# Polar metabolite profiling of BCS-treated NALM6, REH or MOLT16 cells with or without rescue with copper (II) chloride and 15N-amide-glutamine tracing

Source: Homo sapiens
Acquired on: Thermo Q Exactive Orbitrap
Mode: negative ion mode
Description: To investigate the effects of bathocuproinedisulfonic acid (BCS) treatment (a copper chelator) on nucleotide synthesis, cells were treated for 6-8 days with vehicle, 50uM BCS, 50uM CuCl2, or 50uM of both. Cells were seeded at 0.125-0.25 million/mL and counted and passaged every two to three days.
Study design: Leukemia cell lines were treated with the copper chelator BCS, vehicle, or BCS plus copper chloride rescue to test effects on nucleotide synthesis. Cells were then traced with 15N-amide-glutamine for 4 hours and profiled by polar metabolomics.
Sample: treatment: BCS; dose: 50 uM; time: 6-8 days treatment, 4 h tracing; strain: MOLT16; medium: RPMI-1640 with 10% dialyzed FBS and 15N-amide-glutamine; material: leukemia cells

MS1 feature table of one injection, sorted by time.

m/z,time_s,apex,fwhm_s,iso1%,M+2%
261.062,575,3.6e5,5,-,-
219.052,575,3.5e5,6,-,-
216.033,575,3.4e5,4,-,-
126.021,575,3.4e5,15,-,-
337.042,575,3.4e5,15,-,-
333.068,575,3.3e5,6,-,-
136.042,575,3.3e5,16,-,-
131.036,575,3.2e5,12,-,-
139.005,575,3.2e5,12,-,-
293.177,575,3.1e5,6,-,-
232.926,575,2.8e5,6,-,-
137.037,575,2.7e5,15,-,-
148.995,575,2.7e5,6,-,-
357.027,575,2.4e5,4,-,-
142.016,575,2.3e5,7,-,-
293.052,575,2.1e5,4,-,-
141.021,575,1.7e5,13,-,-
345.027,575,1.6e5,4,-,-
119.037,577,2.0e6,15,-,-
152.061,577,1.6e6,10,-,-
154.016,577,1.2e6,7,-,-
190.037,577,1.2e6,13,-,-
85.030,577,1.2e6,15,-,-
218.031,577,1.0e6,12,-,-
117.021,577,9.1e5,15,-,-
83.014,577,7.2e5,13,-,-
130.016,577,7.2e5,13,-,-
185.988,577,5.0e5,13,-,-
72.993,577,2.8e5,6,-,-
341.073,577,2.0e5,3,-,-
355.053,577,1.3e5,11,-,-
358.091,578,1.3e5,3,-,-
305.052,580,2.2e6,6,11,-
393.049,580,2.0e6,12,-,-
406.009,580,1.8e6,11,11,-
323.063,580,1.8e6,6,15,-
309.019,580,1.3e6,6,-,-
391.033,580,1.2e6,6,-,-
534.124,580,1.1e6,6,21,-
573.032,580,9.2e5,4,-,-
317.033,580,7.1e5,4,-,-
287.042,580,5.5e5,4,-,-
489.070,580,3.9e5,6,-,-
278.999,580,3.6e5,6,-,-
319.048,580,3.5e5,6,-,-
169.016,580,3.0e5,9,-,-
361.023,580,3.0e5,10,-,-
134.049,580,2.6e5,9,-,-
550.119,580,2.3e5,7,28,-
409.008,580,2.1e5,6,-,-
391.088,580,2.0e5,6,-,-
351.094,580,1.6e5,6,-,-
321.083,580,1.6e5,6,-,-
535.027,580,1.5e5,6,-,-
366.987,580,1.4e5,4,-,-
372.039,580,1.3e5,6,-,-
182.060,581,1.4e6,10,-,-
244.060,581,1.0e6,7,-,-
349.042,581,8.7e5,7,17,-
339.057,581,7.9e5,12,-,-
369.057,581,7.0e5,13,-,-
168.029,581,6.1e5,12,-,-
409.099,581,5.4e5,12,37,-
200.998,581,4.9e5,15,-,-
344.060,581,4.4e5,6,-,-
332.076,581,4.1e5,6,-,-
334.076,581,4.0e5,6,-,-
121.031,581,3.3e5,16,-,-
172.027,581,3.2e5,9,-,-
234.992,581,3.2e5,7,-,-
383.047,581,2.8e5,9,-,-
157.125,581,2.7e5,15,-,-
283.265,581,2.6e5,5,-,-
153.032,581,2.0e5,7,-,-
262.018,581,1.9e5,4,-,-
146.001,581,1.7e5,6,-,-
407.045,581,1.7e5,6,-,-
229.036,581,1.5e5,4,-,-
329.113,581,1.4e5,7,-,-
251.041,581,1.4e5,7,-,-
96.970,583,1.9e6,12,-,-
174.965,583,1.6e6,6,-,-
396.999,583,1.4e6,7,16,-
175.089,583,1.2e6,6,-,-
89.025,583,1.0e6,13,-,-
435.079,583,9.6e5,7,-,-
152.990,583,9.3e5,15,-,-
253.003,583,6.2e5,5,-,-
255.234,583,5.7e5,6,-,-
172.959,583,5.6e5,6,-,-
148.035,583,5.3e5,12,-,-
168.985,583,4.7e5,7,-,-
363.038,583,4.5e5,6,-,-
155.994,583,4.3e5,9,-,-
100.041,583,3.6e5,7,-,-
133.016,583,3.4e5,6,-,-
242.177,583,3.4e5,5,-,-
95.980,583,3.2e5,6,-,-
366.068,583,3.1e5,9,-,-
152.037,583,3.0e5,12,-,-
